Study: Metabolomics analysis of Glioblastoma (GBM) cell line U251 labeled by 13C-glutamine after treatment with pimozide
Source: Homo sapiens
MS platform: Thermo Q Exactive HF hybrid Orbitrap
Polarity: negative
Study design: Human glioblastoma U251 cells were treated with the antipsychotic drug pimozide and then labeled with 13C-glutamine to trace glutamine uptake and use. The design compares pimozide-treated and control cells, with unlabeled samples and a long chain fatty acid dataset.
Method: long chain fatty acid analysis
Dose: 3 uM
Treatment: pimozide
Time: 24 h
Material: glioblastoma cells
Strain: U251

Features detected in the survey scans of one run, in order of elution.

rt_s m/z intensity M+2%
568 652.345 6.1e4 -
569 516.235 2.3e5 -
569 298.157 1.9e5 -
569 594.179 8.1e4 -
569 469.304 2.9e5 -
569 207.103 1.6e5 -
569 498.320 1.2e5 -
569 511.387 5.7e4 -
569 517.236 5.7e4 -
570 281.176 1.2e5 -
570 512.336 7.7e4 -
570 227.166 1.4e5 -
570 534.284 8.9e4 -
570 548.299 6.7e4 -
570 507.321 6.0e4 -
570 609.138 8.5e4 -
570 372.161 9.4e4 -
571 495.367 6.4e4 -
571 481.354 6.3e4 -
571 565.003 6.0e4 -
571 518.253 7.3e4 -
571 569.023 1.0e5 -
571 479.242 7.6e4 -
571 651.278 1.8e5 -
571 223.134 1.5e5 -
571 669.199 1.3e5 -
571 637.261 1.4e5 -
572 414.998 5.6e4 -
572 222.114 1.4e5 -
572 540.325 6.5e4 -
572 285.171 1.0e5 -
572 619.290 8.3e4 -
572 610.246 6.1e4 -
573 476.215 6.2e4 -
573 450.263 3.0e5 -
573 265.148 2.3e5 -
573 298.175 7.1e4 -
574 394.297 3.2e5 -
574 593.274 1.5e5 -
574 440.350 7.5e4 -
574 357.174 6.4e4 -
574 408.313 3.8e5 -
574 422.328 1.8e5 -
574 395.300 8.3e4 -
575 711.385 6.4e4 -
575 359.164 7.3e4 -
575 311.150 2.5e5 -
575 408.253 2.2e5 -
575 617.275 1.7e5 -
575 267.160 1.3e5 -
575 528.331 1.0e5 -
576 299.223 1.2e5 -
576 697.368 6.0e4 -
576 315.255 3.2e5 -
576 300.201 9.6e4 -
577 455.242 1.7e5 -
577 249.163 9.3e4 -
577 324.172 2.7e5 -
577 536.299 5.9e4 -
577 610.246 6.3e4 -
577 303.161 6.4e4 -
577 620.321 6.8e4 -
577 554.339 5.6e4 -
577 526.315 2.5e5 -
577 540.329 2.2e5 -
577 398.266 9.2e4 -
578 257.212 7.9e4 -
578 381.184 7.1e4 -
578 498.263 2.3e5 -
578 496.304 6.2e4 -
579 542.346 1.2e5 -
579 345.171 1.1e5 -
579 556.364 9.1e4 -
579 442.293 7.4e4 -
579 309.153 1.1e5 -
579 239.068 3.1e5 -
579 548.299 1.6e5 -
579 651.278 6.3e4 -
579 534.284 2.2e5 -
579 413.339 1.0e5 -
579 247.170 6.9e4 -
579 479.337 6.2e4 -
579 291.160 5.9e4 -
580 285.207 3.7e5 -
580 225.186 5.8e4 -
580 493.354 5.8e4 -
580 308.162 2.2e5 -
580 269.176 1.2e5 -
580 518.250 8.2e4 -
580 359.186 6.6e4 -
580 550.188 5.9e4 -
581 281.176 1.6e5 -
581 244.200 1.0e5 -
581 482.253 1.2e5 -
581 586.324 6.3e4 -
582 523.353 1.1e5 -
582 509.336 1.5e5 -
582 562.317 6.8e4 -
583 551.035 9.8e4 -
583 581.021 5.7e4 -
583 615.053 6.5e4 -
583 381.229 6.2e4 -
583 561.037 6.0e4 -
583 544.336 6.0e4 -
583 621.323 1.3e5 -
583 611.249 1.4e5 -
583 590.285 5.8e4 -
583 635.338 5.7e4 -
584 528.286 1.5e5 -
584 771.504 1.3e5 -
584 585.328 1.1e5 -
584 606.303 2.6e5 -
584 478.294 2.2e5 -
584 542.329 1.5e5 -
584 556.348 1.0e5 -
584 579.023 7.5e4 -
584 435.005 7.4e4 -
584 522.997 6.6e4 -
584 610.247 3.7e5 -
584 583.044 8.9e4 -
584 484.304 6.0e4 -
584 770.501 2.7e5 -
584 634.335 1.7e5 -
584 582.341 1.5e5 -
584 555.300 9.9e4 -
584 533.047 6.6e4 -
584 530.285 6.3e4 -
584 565.003 6.2e4 -
584 453.308 6.2e4 -
585 526.315 1.9e5 -
585 587.284 7.5e4 -
585 357.229 6.9e4 -
585 467.323 5.6e4 -
586 356.281 1.9e5 -
586 523.314 1.2e5 -
586 522.999 6.2e4 -
586 342.265 1.8e5 -
586 509.299 1.1e5 -
586 355.195 7.6e4 -
586 315.198 2.7e5 -
587 572.358 1.4e5 -
587 586.374 9.7e4 -
587 423.270 5.8e4 -
587 267.197 1.6e5 -
588 359.164 6.6e4 -
588 671.388 6.4e4 -
589 657.372 7.1e4 -
589 488.179 1.0e5 -
589 620.320 2.5e5 -
589 634.335 9.7e4 -
589 582.342 9.2e4 -
589 528.286 8.4e4 36
589 562.317 6.0e4 -
590 610.247 2.2e5 12
590 535.316 2.2e5 -
590 606.303 1.6e5 -
590 478.294 1.2e5 -
590 770.501 7.4e4 -
590 456.334 1.8e5 -
590 621.323 7.9e4 -
590 442.318 2.9e5 13
590 253.218 2.8e5 -
591 407.328 1.8e5 -
592 518.252 1.3e5 -
592 482.253 7.4e4 -
592 378.278 6.6e4 -
592 573.181 5.6e4 -
592 594.179 1.0e5 -
592 516.235 3.5e5 -
592 399.251 2.7e5 -
592 379.217 8.9e4 -
593 496.258 2.7e5 -
593 438.263 8.0e4 -
593 400.254 5.8e4 -
593 557.274 1.2e5 -
593 614.373 7.8e4 -
593 629.352 7.3e4 -
594 651.277 1.6e5 -
594 237.150 2.5e5 -
594 617.275 2.3e5 -
594 535.316 1.5e5 -
594 620.320 1.4e5 -
594 283.192 9.8e4 -
594 478.294 9.7e4 -
594 555.004 8.5e4 -
594 628.386 7.0e4 -
594 351.182 6.5e4 -
594 565.005 6.1e4 -
595 598.382 3.6e5 12
595 669.199 1.7e5 -
595 610.246 1.3e5 -
595 637.260 1.2e5 -
595 606.304 9.5e4 -
595 634.335 7.7e4 -
595 593.044 5.7e4 -
595 593.274 1.7e5 -
595 483.153 1.2e5 -
595 597.009 7.1e4 -
595 241.072 2.6e5 -
595 412.281 7.9e4 -
595 280.143 5.7e4 -
595 241.181 1.6e5 -
595 670.202 7.2e4 -
595 582.341 6.1e4 -
595 372.988 5.9e4 -
595 711.384 1.3e5 -
595 563.031 6.1e4 -
596 697.368 9.7e4 -
596 399.006 7.2e4 -
596 279.139 2.4e5 -
596 432.101 8.4e4 -
596 348.155 7.3e4 -
596 542.333 6.7e4 -
596 675.043 5.7e4 -
596 408.259 9.8e4 -
596 413.265 6.9e4 -
596 554.289 1.2e5 -
596 747.469 7.5e4 -
596 528.322 7.2e4 -
596 541.334 2.8e5 -
596 746.467 1.6e5 -
597 431.097 3.1e5 -
597 297.048 8.4e4 -
597 608.318 5.9e4 -
597 216.854 1.2e5 -
597 267.156 1.1e5 -
597 598.245 5.7e4 -
597 350.126 1.9e5 -
597 334.206 2.0e5 -
597 405.066 1.4e5 -
597 295.158 8.0e4 -
597 415.139 7.9e4 -
598 329.233 6.9e4 -
599 760.409 1.1e5 -
600 381.229 6.9e4 -
600 476.279 1.4e5 -
600 582.342 6.3e4 -
600 455.242 2.1e5 21
600 279.163 6.2e4 -
601 609.138 1.8e5 -
601 359.169 5.7e4 -
601 610.143 7.6e4 -
602 408.259 8.5e4 -
602 197.119 2.9e5 -
602 571.280 2.1e5 -
602 285.208 6.9e4 -
602 669.200 5.9e4 -
602 637.258 8.5e4 -
602 651.278 8.5e4 -
603 379.217 5.9e4 -
603 322.167 1.6e5 -
603 524.337 7.5e4 -
603 579.351 1.1e5 -
604 578.348 3.4e5 -
604 431.329 2.2e5 -
604 450.264 1.0e5 -
604 374.140 7.2e4 -
604 476.316 6.4e4 -
604 253.181 1.8e5 -
604 355.196 8.1e4 -
604 594.179 7.3e4 -
605 509.298 2.1e5 -
605 523.313 1.9e5 -
605 516.235 2.2e5 -
605 385.272 1.1e5 -
606 283.192 1.1e5 -
606 332.245 8.8e4 -
606 346.260 9.7e4 -
607 482.253 1.3e5 -
607 422.268 1.3e5 -
607 455.329 6.8e4 -
607 597.306 2.2e5 -
607 479.296 1.1e5 -
607 273.092 2.8e5 -
607 553.368 6.7e4 -
607 337.203 6.6e4 -
607 229.181 1.2e5 -
607 474.880 9.1e4 -
607 567.380 8.1e4 -
607 197.155 1.1e5 -
607 428.874 1.1e5 -
607 430.872 8.5e4 -
608 426.877 6.0e4 -
608 539.319 2.3e5 -
608 464.279 8.2e4 -
608 339.218 8.0e4 -
608 476.877 7.4e4 -
608 582.342 6.2e4 -
608 390.323 5.7e4 -
609 434.268 8.7e4 -
609 557.273 5.9e4 -
610 510.320 2.4e5 -
610 524.336 1.8e5 -
610 600.205 1.2e5 -
610 568.267 1.7e5 -
610 582.283 1.3e5 -
610 447.300 1.8e5 -
611 340.250 1.2e5 -
611 542.251 6.3e4 -
611 625.135 1.6e5 -
611 257.213 8.5e4 -
611 354.265 1.2e5 -
611 390.171 7.9e4 -
612 626.138 7.3e4 -
612 566.347 2.6e5 -
612 467.243 6.0e4 -
612 606.282 8.2e4 -
612 598.305 6.6e4 -
612 283.155 6.2e4 -
613 592.268 8.8e4 -
613 453.228 6.5e4 -
613 624.206 6.0e4 -
613 565.057 5.6e4 -
613 549.368 3.1e5 -
613 388.156 5.8e4 -
613 597.300 2.5e5 -
613 670.335 8.3e4 -
613 660.262 7.7e4 -
613 585.330 5.9e4 -
613 475.343 5.8e4 -
613 468.275 8.9e4 -
613 656.319 5.9e4 -
614 283.192 7.6e4 -
614 524.334 8.0e4 -
615 295.155 9.9e4 -
615 677.294 6.4e4 -
615 663.276 5.8e4 -
616 626.348 3.2e5 -
616 323.169 7.2e4 -
616 512.336 6.7e4 -
616 554.347 5.7e4 -
617 540.331 7.4e4 -
617 345.188 8.1e4 -
617 566.306 8.2e4 -
617 580.323 6.2e4 -
618 379.157 1.3e5 -
618 397.078 9.8e4 -
618 535.352 1.3e5 -
618 325.239 1.3e5 -
618 365.141 1.9e5 -
618 501.211 1.3e5 -
618 279.140 9.3e4 -
618 257.176 6.0e4 -
618 299.147 2.6e5 -
619 239.118 5.7e4 -
619 253.144 5.9e4 -
619 636.262 5.9e4 -
620 646.335 7.6e4 -
620 485.272 6.0e4 -
620 534.281 7.2e4 -
620 505.258 8.9e4 -
620 197.155 2.8e5 -
620 552.204 6.4e4 -
621 313.163 6.3e4 -
621 348.222 9.0e4 -
621 450.263 1.1e5 -
622 247.171 2.4e5 -
622 422.268 2.1e5 -
622 496.339 1.2e5 -
622 524.334 6.0e4 -
622 580.357 8.7e4 -
623 549.327 1.7e5 -
623 535.313 1.7e5 -
623 677.041 6.3e4 -
623 565.057 5.7e4 -
623 437.028 5.6e4 -
623 609.322 9.7e4 -
623 531.024 6.6e4 -
623 637.353 8.2e4 -
623 510.320 7.3e4 -
623 199.171 6.2e4 -
623 563.034 5.9e4 -
623 675.045 7.0e4 -
623 772.516 6.4e4 -
623 690.324 6.0e4 -
623 608.318 3.6e5 -
623 538.336 2.5e5 -
623 585.361 7.4e4 -
623 614.265 6.9e4 -
623 613.028 6.1e4 -
624 530.302 2.2e5 42
624 623.339 2.0e5 -
624 571.288 1.1e5 -
624 592.301 7.4e4 -
624 792.488 2.3e5 18
624 557.320 1.1e5 -
624 565.049 6.3e4 -
624 367.000 5.8e4 -
624 636.350 2.6e5 -
624 584.357 2.0e5 -
624 457.365 1.5e5 -
624 557.364 1.3e5 -
624 629.015 6.9e4 -
624 659.049 6.3e4 -
624 443.349 1.5e5 -
624 477.245 1.0e5 -
624 440.997 6.1e4 -
624 582.282 1.1e5 -
624 647.055 6.0e4 -
624 581.020 7.4e4 -
